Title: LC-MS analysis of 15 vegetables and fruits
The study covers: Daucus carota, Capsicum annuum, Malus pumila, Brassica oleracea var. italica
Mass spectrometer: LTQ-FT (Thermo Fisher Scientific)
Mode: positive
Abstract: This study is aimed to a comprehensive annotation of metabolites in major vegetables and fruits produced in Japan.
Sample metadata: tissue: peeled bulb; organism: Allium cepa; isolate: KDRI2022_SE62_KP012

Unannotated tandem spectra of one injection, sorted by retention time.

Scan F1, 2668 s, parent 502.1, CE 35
strong (>30%): 485.0
weak (<5%): 413.0 427.1 428.1

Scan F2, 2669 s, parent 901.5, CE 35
strong (>30%): 595.9 739.4 740.4
medium (5-30%): 267.2 269.2 270.2 271.3 272.4 287.5 288.3 385.0 393.9 395.3 396.3 401.4 413.4 414.3 415.6 425.1 431.2 448.8 450.3 506.2 524.5 558.4 592.7 593.4 594.3 702.4 703.8 719.7 721.9 848.5 883.2 884.6 885.7

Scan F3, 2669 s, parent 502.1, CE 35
strong (>30%): 486.0
weak (<5%): 428.2

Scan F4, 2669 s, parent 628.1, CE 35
strong (>30%): 499.0
medium (5-30%): 219.0 348.2 396.0 465.3 466.2 553.0
weak (<5%): 202.0 255.1 303.1 304.1 308.0 609.8

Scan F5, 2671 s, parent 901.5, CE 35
strong (>30%): 269.2 287.2 413.3 431.2 593.2 739.3
medium (5-30%): 377.4 395.4 397.2 415.2 449.2 541.4 559.3 595.0 737.3 865.4 883.0
weak (<5%): 299.4 351.3 379.3 419.4 557.3 575.4 577.2 617.5 755.7 847.0 866.4 883.6

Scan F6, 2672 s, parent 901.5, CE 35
strong (>30%): 269.0 287.3 288.2 431.3 510.1 594.3 595.1 722.2 739.1 740.0 740.7 756.3 884.5
medium (5-30%): 270.0 281.4 300.2 335.2 359.5 395.3 398.5 415.3 416.5 432.1 484.0 491.3 506.7 540.3 542.4 558.3 596.3 719.6 772.9 780.0 783.4 841.6 847.4

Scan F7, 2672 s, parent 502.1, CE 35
strong (>30%): 486.0
weak (<5%): 372.0 428.0 484.1

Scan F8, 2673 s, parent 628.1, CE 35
strong (>30%): 499.0
medium (5-30%): 219.0 304.2 396.0 466.1 553.1
weak (<5%): 303.1 308.1 347.7 348.3 465.3

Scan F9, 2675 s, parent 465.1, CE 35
strong (>30%): 303.0

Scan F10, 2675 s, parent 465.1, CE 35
strong (>30%): 303.1 304.0

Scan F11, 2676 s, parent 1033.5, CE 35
strong (>30%): 412.3 431.3 545.2 562.9 577.4 691.2 709.5 725.6 733.6 868.7 871.1 871.8 942.8 979.5 984.3 988.3
medium (5-30%): 302.9 413.5 512.3 559.4 575.3 739.2 767.1 837.6 882.8 926.1 935.0 983.6

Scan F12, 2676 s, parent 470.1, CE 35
strong (>30%): 249.0 323.0 340.9
medium (5-30%): 217.0 219.0 235.1 259.1 395.1 452.0
weak (<5%): 162.0 178.9 202.0 238.0 251.0 267.0 308.1 348.2 364.2 376.9 378.1

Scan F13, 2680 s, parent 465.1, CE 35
strong (>30%): 303.0

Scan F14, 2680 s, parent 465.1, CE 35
strong (>30%): 303.0 304.0

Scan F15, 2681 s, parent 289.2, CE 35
strong (>30%): 114.0 160.0
medium (5-30%): 226.0 271.0 272.1

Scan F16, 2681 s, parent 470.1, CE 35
strong (>30%): 249.0 323.1 341.0 452.0
medium (5-30%): 219.0 235.1 259.1 348.2 395.1
weak (<5%): 162.1 179.0 217.1 308.1 364.4 378.1 382.2 460.2

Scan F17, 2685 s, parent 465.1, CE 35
strong (>30%): 303.1

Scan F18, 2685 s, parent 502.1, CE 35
strong (>30%): 484.0
weak (<5%): 354.9 372.0 427.0

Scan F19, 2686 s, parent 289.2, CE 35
strong (>30%): 114.0 160.0
medium (5-30%): 271.0 272.1
weak (<5%): 226.1

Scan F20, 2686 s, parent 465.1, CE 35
strong (>30%): 303.1 304.0

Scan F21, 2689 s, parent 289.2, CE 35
strong (>30%): 113.9 160.0
medium (5-30%): 272.2
weak (<5%): 226.0 271.0

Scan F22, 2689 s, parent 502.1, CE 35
strong (>30%): 484.0
weak (<5%): 355.0 372.0

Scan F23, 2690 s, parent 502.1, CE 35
strong (>30%): 485.0

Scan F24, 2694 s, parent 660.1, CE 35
strong (>30%): 531.0
medium (5-30%): 219.0 348.2 427.9 585.1

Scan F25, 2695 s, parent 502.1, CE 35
strong (>30%): 484.0
medium (5-30%): 427.0
weak (<5%): 372.1

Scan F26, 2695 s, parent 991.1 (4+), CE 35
strong (>30%): 944.1 1105.3
medium (5-30%): 671.8 721.5 840.9 876.9 938.0 1020.3 1132.5 1260.7 1366.6 1415.2 1415.8 1441.7
weak (<5%): 615.5 841.7 867.9 904.5 938.8 1057.5 1068.2 1123.9 1133.4 1142.8 1154.7 1217.6 1367.3 1425.9 1752.7

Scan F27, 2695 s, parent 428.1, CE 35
strong (>30%): 219.1 298.9
medium (5-30%): 179.0 250.9 308.1 348.1 353.0
weak (<5%): 162.0 201.9 380.0 409.3 410.1

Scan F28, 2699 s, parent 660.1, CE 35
strong (>30%): 531.0
medium (5-30%): 219.0 428.0 585.0
weak (<5%): 348.1

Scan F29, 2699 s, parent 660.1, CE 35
strong (>30%): 531.0 532.1
medium (5-30%): 219.1 220.1 348.1 349.1 428.0 429.1 585.1 586.0
weak (<5%): 308.1 317.0 642.9

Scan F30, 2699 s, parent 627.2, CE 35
strong (>30%): 303.0 465.2
weak (<5%): 231.2 537.3 590.5 594.3 609.1 611.8
